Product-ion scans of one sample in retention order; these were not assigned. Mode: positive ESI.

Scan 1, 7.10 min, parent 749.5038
peak_mz | relative abundance
:--- | :---
258.1145 | 4
337.3217 | 17
338.3209 | 4
437.1935 | 100
438.1972 | 37
439.1983 | 6

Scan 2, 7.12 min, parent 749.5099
peak_mz | relative abundance
:--- | :---
337.3222 | 12
338.3232 | 3
437.1945 | 100
438.1990 | 24
439.1954 | 6

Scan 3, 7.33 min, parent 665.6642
peak_mz | relative abundance
:--- | :---
310.3111 | 7
322.3100 | 8
323.3130 | 2
327.3381 | 73
328.3409 | 12
329.3414 | 2
339.3376 | 100
340.3411 | 22
341.3406 | 2

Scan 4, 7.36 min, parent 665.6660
peak_mz | relative abundance
:--- | :---
103.1241 | 3
310.3116 | 7
322.3094 | 8
323.3152 | 4
327.3375 | 74
328.3403 | 19
329.3455 | 3
339.3380 | 100
340.3411 | 22
341.3451 | 5

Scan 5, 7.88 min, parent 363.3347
peak_mz | relative abundance
:--- | :---
158.9635 | 7
226.9532 | 13
281.0358 | 4
322.0638 | 5
363.3352 | 100

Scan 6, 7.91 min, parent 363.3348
peak_mz | relative abundance
:--- | :---
158.9634 | 11
226.9516 | 6
281.0450 | 4
294.9399 | 4
363.3344 | 100

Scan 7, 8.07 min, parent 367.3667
peak_mz | relative abundance
:--- | :---
114.1091 | 3
310.3120 | 3
350.3386 | 7
352.3317 | 3
365.3438 | 4
367.3680 | 100

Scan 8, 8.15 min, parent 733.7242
peak_mz | relative abundance
:--- | :---
103.1250 | 7
318.2416 | 4
350.3427 | 14
351.3492 | 5
365.2399 | 7
367.3671 | 100
368.3699 | 42
389.3435 | 8

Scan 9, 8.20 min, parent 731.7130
peak_mz | relative abundance
:--- | :---
350.3390 | 5
367.3663 | 32
368.3741 | 7
377.3495 | 100
378.3517 | 20

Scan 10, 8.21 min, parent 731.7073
peak_mz | relative abundance
:--- | :---
367.3667 | 18
368.3701 | 5
377.3475 | 100
378.3529 | 32
379.3503 | 5

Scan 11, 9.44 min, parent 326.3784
peak_mz | relative abundance
:--- | :---
184.2050 | 6
186.2215 | 12
326.3783 | 100

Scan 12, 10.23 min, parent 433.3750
peak_mz | relative abundance
:--- | :---
158.9643 | 5
226.9512 | 30
433.3749 | 100

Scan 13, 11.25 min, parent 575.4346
peak_mz | relative abundance
:--- | :---
231.1773 | 7
259.1729 | 100
260.1746 | 27
261.1740 | 9
299.2575 | 33
300.2613 | 17
333.2094 | 18
557.4240 | 64
558.4272 | 38
575.4346 | 16

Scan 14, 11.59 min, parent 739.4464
peak_mz | relative abundance
:--- | :---
198.9730 | 78
199.9765 | 11
216.9833 | 17
288.2079 | 9
299.2542 | 8
423.1909 | 16
475.2402 | 7
476.2337 | 8
497.2266 | 13
739.4456 | 100

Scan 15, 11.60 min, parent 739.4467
peak_mz | relative abundance
:--- | :---
176.9930 | 9
198.9743 | 64
216.9862 | 13
287.1933 | 15
299.2547 | 9
423.1872 | 11
475.2397 | 12
476.2500 | 8
497.2217 | 6
739.4446 | 100

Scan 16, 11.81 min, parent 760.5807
peak_mz | relative abundance
:--- | :---
124.9999 | 6
184.0731 | 100
185.0766 | 9
186.0769 | 2
760.5782 | 24

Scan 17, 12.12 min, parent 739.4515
peak_mz | relative abundance
:--- | :---
184.0769 | 9
195.0004 | 11
198.9754 | 73
216.9836 | 14
287.1949 | 9
475.2409 | 16
497.2295 | 15
549.4869 | 100
550.4905 | 34
739.4518 | 94

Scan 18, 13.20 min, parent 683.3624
peak_mz | relative abundance
:--- | :---
120.9663 | 54
164.0090 | 55
197.0840 | 20
207.2080 | 19
401.2072 | 25
523.4742 | 100
524.4738 | 33
546.4547 | 23
643.4316 | 32
683.3660 | 35

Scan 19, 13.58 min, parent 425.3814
peak_mz | relative abundance
:--- | :---
95.0854 | 20
109.1014 | 11
123.1201 | 9
231.1806 | 7
245.1918 | 7
299.2345 | 6
329.2802 | 9
357.3179 | 8
369.3210 | 8
425.3803 | 100

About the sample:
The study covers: Pseudomonas, Stenotrophomonas, Achromobacter
MS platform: maXis
Health: cystic fibrosis lung isolate
Material: bacterial culture
Dataset: MicrobialIsolates CFlungs
Accession: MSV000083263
